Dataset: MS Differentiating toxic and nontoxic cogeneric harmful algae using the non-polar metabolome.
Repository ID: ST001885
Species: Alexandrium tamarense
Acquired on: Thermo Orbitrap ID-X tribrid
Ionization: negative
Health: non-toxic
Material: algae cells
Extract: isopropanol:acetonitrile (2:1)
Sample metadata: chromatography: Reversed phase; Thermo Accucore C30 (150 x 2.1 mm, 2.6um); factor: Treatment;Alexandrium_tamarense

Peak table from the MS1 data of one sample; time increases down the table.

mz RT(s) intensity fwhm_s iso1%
849.501 144 6.5e5 7 56
861.501 144 5.6e5 5 57
783.490 144 4.6e5 3 49
702.462 144 4.2e5 4 51
783.457 144 3.7e5 3 47
475.344 144 3.6e5 3 -
449.328 144 3.6e5 4 -
423.291 144 3.2e5 2 -
370.296 144 3.2e5 2 -
509.362 144 3.2e5 2 -
339.199 144 3.0e5 2 -
879.511 144 3.0e5 3 66
325.184 144 2.9e5 4 -
653.427 144 2.8e5 12 -
742.380 144 2.7e5 3 -
419.317 144 2.5e5 3 -
553.389 144 2.5e5 3 -
779.510 144 2.4e5 3 -
431.332 144 2.3e5 3 -
927.535 144 2.3e5 4 -
639.173 144 2.2e5 4 -
607.385 144 1.8e5 3 -
783.426 144 1.8e5 2 -
895.589 144 1.6e5 3 -
881.449 144 1.5e5 3 -
825.480 144 1.5e5 7 -
684.451 144 1.3e5 4 -
380.280 144 6.7e5 3 38
787.427 144 5.1e5 4 72
369.301 144 5.1e5 3 -
255.233 144 5.0e5 4 -
430.195 144 4.8e5 4 31
905.530 144 4.3e5 4 49
784.427 144 3.5e5 4 -
777.446 144 3.4e5 7 -
405.301 144 3.3e5 4 -
427.201 144 3.2e5 3 -
599.380 144 3.2e5 6 -
785.426 144 3.2e5 4 -
597.413 144 3.1e5 3 -
